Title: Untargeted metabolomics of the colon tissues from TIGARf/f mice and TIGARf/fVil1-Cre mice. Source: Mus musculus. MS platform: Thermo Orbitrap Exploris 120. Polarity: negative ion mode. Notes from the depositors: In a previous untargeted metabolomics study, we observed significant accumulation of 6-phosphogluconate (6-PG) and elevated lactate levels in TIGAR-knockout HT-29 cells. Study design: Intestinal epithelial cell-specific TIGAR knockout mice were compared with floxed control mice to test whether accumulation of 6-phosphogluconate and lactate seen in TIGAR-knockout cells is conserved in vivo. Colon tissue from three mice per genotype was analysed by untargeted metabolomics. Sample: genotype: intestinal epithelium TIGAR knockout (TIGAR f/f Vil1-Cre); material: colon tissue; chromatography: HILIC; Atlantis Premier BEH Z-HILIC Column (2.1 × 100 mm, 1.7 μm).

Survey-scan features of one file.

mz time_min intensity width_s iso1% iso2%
127.051 4.52 1.6e7 3 6 1
71.014 4.52 1.1e7 1 - -
313.113 4.52 1.7e7 3 11 1
112.052 4.53 4.1e6 11 - -
230.039 4.53 6.0e6 2 6 -
88.040 4.54 4.2e6 3 - -
131.046 4.56 5.2e6 1 - -
165.040 4.57 2.0e7 5 6 -
141.017 4.57 7.9e6 6 - -
154.062 4.57 8.5e6 8 7 -
89.024 4.59 5.7e6 2 - -
104.035 4.59 8.7e6 1 - -
285.082 4.60 4.9e6 3 10 -
114.020 4.60 4.3e6 4 - -
131.046 4.60 2.1e7 3 5 -
113.036 4.60 8.6e6 4 5 1
242.080 4.61 1.9e8 4 8 -
573.219 4.61 9.0e6 3 20 5
388.148 4.61 4.6e6 3 14 2
316.117 4.61 5.8e7 4 11 2
74.025 4.61 1.3e7 2 3 -
830.322 4.61 4.5e6 3 28 8
258.071 4.62 1.3e7 3 8 -
104.035 4.63 3.7e7 3 4 1
74.025 4.63 1.5e7 3 3 1
361.138 4.63 9.1e6 3 11 2
104.035 4.63 3.9e7 3 4 1
231.060 4.63 1.7e7 3 8 1
165.041 4.65 5.0e6 1 - -
87.009 4.66 6.7e6 2 - -
87.009 4.70 2.8e7 2 - -
89.024 4.70 6.3e6 1 - -
85.029 4.70 5.3e6 2 - -
191.020 4.70 1.0e7 2 - -
111.009 4.71 6.5e6 2 - -
99.009 4.71 9.1e6 2 - -
75.009 4.71 3.8e6 5 - -
308.099 4.72 2.4e7 3 13 2
101.024 4.72 1.0e7 2 - -
89.024 4.72 7.3e6 1 - -
83.014 4.72 6.9e6 2 - -
99.009 4.72 1.1e7 3 - -
85.029 4.73 9.6e6 1 5 -
179.056 4.73 2.2e8 4 7 1
87.009 4.73 4.0e7 4 0 1
239.077 4.73 2.5e7 4 9 2
161.046 4.73 2.4e7 4 7 -
111.009 4.73 1.0e7 2 5 -
71.014 4.73 8.5e6 3 6 -
89.024 4.73 7.7e6 1 - -
117.019 4.73 3.8e6 3 5 -
147.030 4.74 4.4e7 3 6 1
129.019 4.74 3.9e7 4 5 1
191.020 4.74 1.5e7 3 7 -
99.009 4.74 1.2e7 2 5 1
101.024 4.74 1.1e7 2 5 1
83.014 4.74 7.9e6 2 6 -
147.030 4.75 3.4e7 2 - -
89.024 4.75 7.0e6 1 5 -
89.024 4.81 4.4e6 2 - -
89.024 4.84 4.7e6 3 - -
195.051 4.85 6.6e6 8 - -
89.024 4.87 4.4e6 2 - -
131.083 4.91 3.8e6 2 - -
131.083 4.93 4.6e6 2 5 -
89.024 4.95 4.0e6 1 - -
572.080 4.96 4.3e6 4 18 4
89.024 5.03 4.8e6 2 - -
185.057 5.04 5.0e6 3 7 1
114.056 5.04 4.0e6 4 6 -
290.034 5.04 7.2e6 10 12 4
214.049 5.05 1.1e8 4 6 1
288.120 5.05 6.7e6 2 13 1
451.086 5.05 4.2e6 4 11 2
89.024 5.06 4.5e6 3 - -
201.026 5.09 4.9e6 29 14 -
89.024 5.10 3.8e6 2 - -
191.020 5.17 4.7e6 2 - -
328.059 5.17 6.2e6 5 11 -
635.143 5.18 4.6e6 3 24 10
306.077 5.18 3.2e8 4 11 5
78.959 5.18 1.5e7 2 - -
272.089 5.19 1.7e7 4 11 1
288.066 5.19 9.0e6 4 10 5
267.072 5.19 6.8e6 4 13 3
254.078 5.19 5.4e6 4 11 -
89.024 5.19 4.9e6 3 - -
78.959 5.20 1.6e7 1 - -
110.985 5.21 6.4e6 2 - -
664.118 5.21 5.0e6 4 28 6
201.026 5.22 3.9e6 4 - -
318.077 5.25 5.9e7 4 11 5
191.020 5.25 6.9e6 1 - -
102.056 5.26 1.5e7 1 9 -
540.054 5.27 4.5e7 4 16 4
662.102 5.27 2.3e7 4 24 7
314.019 5.27 5.5e6 5 - -
282.038 5.28 4.3e6 3 8 -
315.081 5.28 5.4e6 3 16 -
809.155 5.28 4.4e6 2 32 7
128.035 5.29 9.9e7 3 6 1
146.046 5.29 3.9e8 3 6 1
132.030 5.29 1.3e8 1 2 -
218.067 5.29 3.9e6 4 10 -
128.035 5.30 1.0e8 2 6 1
102.056 5.30 6.8e7 2 4 -
115.004 5.31 1.8e7 2 - -
114.020 5.31 5.3e6 2 - -
203.087 5.31 4.5e6 4 - -
132.030 5.31 2.3e8 2 4 -
274.041 5.31 2.9e7 4 25 -
202.079 5.31 6.6e6 4 - -
88.040 5.31 6.6e7 1 4 -
301.065 5.31 4.4e6 2 10 -
132.030 5.32 2.7e8 3 5 1
115.004 5.32 2.4e7 2 4 -
547.083 5.32 4.6e6 3 21 -
273.038 5.32 4.0e8 4 - -
75.009 5.32 8.5e6 1 5 -
372.963 5.32 4.1e6 3 9 -
132.030 5.33 2.8e8 1 5 1
88.040 5.33 7.1e7 1 3 1
114.020 5.33 6.9e6 2 5 -
71.014 5.33 5.8e6 4 - -
88.040 5.34 6.4e7 2 - -
75.009 5.34 1.0e7 2 - -
287.050 5.34 8.1e6 3 11 1
111.009 5.34 5.3e6 7 - -
191.020 5.35 1.1e7 3 7 2
307.115 5.35 4.4e6 2 13 -
89.024 5.36 4.8e6 5 - -
323.029 5.38 1.0e7 4 11 2
89.024 5.42 4.5e6 2 - -
188.056 5.45 4.5e6 3 7 1
160.062 5.47 5.0e6 3 7 1
117.019 5.47 4.1e6 1 - -
73.029 5.48 5.4e6 1 4 -
130.051 5.48 7.0e6 2 6 1
174.041 5.49 6.3e7 2 7 1
88.040 5.49 7.3e6 3 3 1
114.020 5.49 6.6e6 2 5 -
78.959 5.49 6.0e6 1 - -
191.020 5.50 6.7e6 3 - -
117.019 5.50 3.5e7 2 - -
343.019 5.51 1.9e7 2 7 3
78.959 5.51 1.4e7 1 - -
270.932 5.51 9.1e6 2 2 3
171.006 5.51 5.4e7 2 4 -
117.019 5.52 4.9e7 3 5 1
78.959 5.52 1.3e7 2 - -
96.970 5.53 1.4e7 1 - -
99.009 5.53 4.2e6 4 5 -
73.030 5.53 2.7e7 3 3 1
341.004 5.53 7.6e6 2 7 4
409.043 5.53 6.0e6 3 14 5
347.039 5.54 2.9e7 3 12 2
391.032 5.54 5.6e6 4 13 4
96.970 5.54 2.1e7 1 - -
663.048 5.54 4.2e6 2 19 6
606.074 5.54 1.4e8 2 19 5
168.991 5.54 2.7e7 2 4 1
558.064 5.54 8.3e6 3 15 4
338.988 5.55 1.8e7 2 7 3
96.970 5.56 2.3e7 1 - -
268.916 5.56 6.5e6 3 - -
300.049 5.57 6.7e6 3 9 2
191.020 5.58 1.0e7 4 8 -
129.019 5.59 7.9e6 1 - -
229.012 5.60 7.3e6 3 6 2
147.030 5.61 1.8e7 2 6 1
129.019 5.61 1.3e7 2 5 1
135.030 5.61 4.4e7 1 - -
96.970 5.62 8.1e6 2 - -
363.037 5.62 7.3e6 2 13 3
135.030 5.63 5.8e7 2 4 1
207.015 5.63 8.1e6 2 7 2
89.024 5.63 6.1e6 8 - -
75.009 5.63 5.6e6 1 3 -
423.022 5.63 9.7e7 1 14 3
422.026 5.63 2.5e7 1 - -
78.959 5.64 1.5e7 1 - -
333.059 5.64 1.5e7 2 11 2
75.009 5.64 5.0e6 2 - -
96.970 5.65 9.2e7 1 0 -
338.988 5.65 1.2e7 8 8 4
282.029 5.65 3.8e6 2 10 6
96.970 5.66 1.7e8 3 0 1
78.959 5.66 1.0e8 3 - -
414.845 5.66 5.9e6 4 - -
78.959 5.66 9.5e7 2 0 -
176.936 5.66 9.2e7 3 0 1
194.946 5.66 2.9e7 3 - -
158.925 5.66 1.8e7 2 - -
96.970 5.67 1.6e8 1 0 1
341.004 5.67 1.4e7 3 8 3
243.027 5.68 1.9e8 3 7 2
78.959 5.68 9.7e7 3 0 1
487.062 5.68 1.5e7 3 14 4
389.085 5.68 4.7e6 3 13 -
133.014 5.69 2.2e7 1 - -
115.004 5.70 2.1e7 1 - -
229.012 5.70 1.4e7 3 6 2
535.037 5.71 4.6e6 3 17 6
71.014 5.72 1.3e7 2 - -
290.088 5.72 4.3e6 2 14 -
388.064 5.73 1.1e7 2 13 3
613.140 5.73 2.0e7 2 23 6
89.024 5.73 8.7e6 7 4 -
275.022 5.74 1.3e8 2 9 2
115.004 5.74 7.5e7 3 4 1
274.025 5.74 3.2e7 2 2 36
71.014 5.74 1.4e7 4 4 -
349.021 5.74 3.9e6 4 11 -
133.014 5.75 2.1e8 2 4 -
565.048 5.77 1.1e8 2 17 5
168.981 5.77 4.1e6 2 4 7
426.022 5.77 1.7e7 3 11 -
204.999 5.77 4.1e6 2 7 -
96.970 5.78 1.2e7 1 - -
78.959 5.78 3.9e7 1 - -
115.004 5.79 3.9e7 3 - -
210.029 5.79 8.6e6 2 5 1
421.064 5.79 4.2e6 2 10 -
133.014 5.80 9.0e7 2 - -
112.052 5.80 3.8e6 7 - -
78.959 5.80 4.6e7 1 - -
140.012 5.80 1.6e7 2 - -
259.022 5.80 1.0e7 3 7 2
78.959 5.81 4.4e7 2 - -
96.970 5.81 1.1e7 1 - -
140.012 5.82 2.5e7 2 2 1
191.020 5.82 1.2e7 2 - -
96.970 5.83 6.8e6 4 - -
78.959 5.84 1.6e7 2 - -
445.053 5.85 2.2e7 2 12 2
115.004 5.85 1.9e7 5 - -
133.014 5.86 4.4e7 5 - -
89.024 5.87 5.2e6 2 - -
78.959 5.87 4.1e6 2 - -
129.019 5.88 9.3e6 1 9 -
85.029 5.88 8.5e6 1 - -
71.014 5.88 8.1e6 2 - -
259.022 5.88 4.6e6 3 8 -
89.024 5.89 5.0e6 1 - -
96.970 5.89 4.0e6 4 - -
289.033 5.90 4.6e6 3 - -
129.019 5.91 1.9e7 2 6 -
85.029 5.91 2.0e7 1 5 1
129.019 5.92 2.3e7 2 5 1
173.009 5.92 1.2e7 4 7 1
111.009 5.92 8.4e6 1 - -
85.029 5.92 2.1e7 2 5 1
111.009 5.93 8.2e6 5 - -
78.959 5.95 1.1e7 1 - -
168.043 5.95 2.3e7 4 5 1
242.080 5.96 6.0e6 4 9 1
89.024 5.96 5.4e6 3 - -
189.052 5.96 4.8e6 2 6 -
402.994 5.97 1.8e7 4 10 3
78.959 5.97 1.0e7 3 - -
115.004 5.97 1.2e7 4 - -
89.024 5.97 5.2e6 1 - -
133.014 5.99 2.7e7 3 4 -
78.959 6.01 4.7e6 1 - -
89.024 6.02 5.2e6 2 - -
115.004 6.05 5.2e6 1 - -
133.014 6.06 1.5e7 2 - -
191.020 6.07 2.0e7 9 0 2
111.009 6.07 8.3e6 2 5 -
259.022 6.07 1.0e7 4 7 2
356.989 6.08 4.8e6 2 7 4
96.960 6.09 6.8e7 1 - -
96.960 6.10 8.9e7 3 0 5
96.960 6.10 9.5e7 1 0 4
194.927 6.10 2.2e7 2 0 9
243.018 6.13 5.2e6 2 7 5
191.020 6.13 1.4e7 4 - -
111.009 6.13 5.6e6 4 7 -
588.075 6.14 1.6e7 2 17 4
134.047 6.14 3.0e7 1 6 -
373.100 6.14 4.6e6 1 13 -
96.970 6.14 4.3e6 3 - -
89.024 6.14 4.1e6 2 - -
78.959 6.15 1.2e7 2 - -
184.986 6.15 1.1e7 2 5 2
96.960 6.15 8.5e6 2 - -
505.988 6.15 3.3e8 3 11 3
587.979 6.15 4.4e7 5 24 13
516.973 6.15 3.8e7 3 39 -
426.022 6.15 2.5e7 4 11 3
792.441 6.15 5.4e6 2 76 -
263.475 6.16 4.7e7 4 19 -
134.047 6.16 3.4e7 3 6 -
527.958 6.16 3.3e7 3 38 -
392.903 6.16 2.0e7 4 16 14
781.456 6.16 1.2e7 3 58 -
410.914 6.16 1.0e7 4 15 17
264.474 6.16 6.9e6 4 - -
201.026 6.16 1.0e7 5 9 15
259.022 6.17 1.8e7 3 8 2
89.024 6.18 4.9e6 3 - -
275.089 6.19 8.6e6 3 11 -
89.024 6.21 4.4e6 4 - -
111.009 6.22 6.0e6 4 - -
184.986 6.25 7.1e6 4 4 2
89.024 6.28 4.2e6 3 - -
111.009 6.28 7.9e6 2 - -
111.009 6.32 1.1e7 2 6 -
271.057 6.32 7.3e6 4 12 1
89.024 6.34 4.1e6 2 - -
111.009 6.35 3.3e7 2 6 -
395.087 6.35 9.9e6 4 13 4
402.011 6.36 5.4e6 3 12 2
168.999 6.37 4.0e6 1 - -
89.024 6.37 4.1e6 1 - -
87.009 6.38 6.7e6 1 - -
111.009 6.38 7.3e7 3 5 1
192.023 6.38 1.2e7 6 20 -
294.993 6.38 9.0e6 7 6 4
168.999 6.38 7.0e6 4 6 15
87.009 6.39 7.0e6 2 4 -
129.019 6.39 4.9e6 5 7 -
191.020 6.40 1.8e8 6 - -
173.009 6.40 1.0e7 5 7 -
742.068 6.40 7.5e6 4 24 7
111.009 6.42 6.3e7 4 - -
482.961 6.44 2.5e7 4 11 4
564.952 6.44 1.3e7 4 23 12
251.962 6.44 6.9e6 4 15 -
402.995 6.44 5.7e6 4 12 3
201.026 6.44 5.0e6 8 - -
392.903 6.44 4.4e6 4 14 13
89.024 6.49 4.2e6 7 - -
111.009 6.50 2.2e7 1 5 -
89.024 6.51 4.0e6 1 - -
89.024 6.54 4.1e6 1 - -
191.020 6.55 1.1e8 7 - -
111.009 6.55 4.4e7 3 5 -
173.009 6.55 6.3e6 5 - -
89.024 6.55 3.9e6 1 - -
87.009 6.55 4.1e6 4 7 -
78.959 6.56 7.3e6 1 - -
338.049 6.56 8.6e6 4 10 10
89.024 6.56 4.0e6 1 - -
611.144 6.56 2.7e8 4 24 8
305.069 6.56 1.2e8 4 22 -
272.089 6.56 1.8e7 4 11 -
306.077 6.56 1.0e7 4 13 5
306.067 6.56 9.8e6 4 22 -
202.079 6.56 3.8e6 4 15 -
633.127 6.57 5.2e6 8 - -
111.009 6.58 2.9e7 1 - -
78.959 6.58 1.2e7 2 - -
304.061 6.59 2.5e7 4 - -
111.009 6.61 2.5e7 3 4 -
89.024 6.64 4.3e6 2 - -
111.009 6.69 1.3e7 3 - -
89.024 6.70 4.4e6 3 - -
579.027 6.70 1.5e7 4 17 5
89.024 6.71 4.1e6 2 - -
173.009 6.71 3.8e6 4 - -
111.009 6.72 1.2e7 2 - -
145.098 7.27 4.9e6 3 - -
145.098 7.29 5.2e6 2 0 1
146.966 8.58 3.8e6 3 - -
146.966 8.60 3.9e6 2 - -
146.966 8.69 4.0e6 5 - -
146.966 8.73 4.1e6 4 - -
146.966 8.81 4.2e6 2 - -
146.966 8.93 4.4e6 6 - -
146.966 8.94 4.4e6 2 0 2
146.966 8.99 4.5e6 2 - -
146.966 9.04 4.5e6 3 0 -
146.966 9.10 4.6e6 2 - -
146.966 9.12 4.5e6 2 - -
146.966 9.36 4.8e6 12 0 -
146.966 9.40 4.7e6 2 - -
146.966 9.44 4.8e6 3 - -
146.966 9.49 4.7e6 1 - -
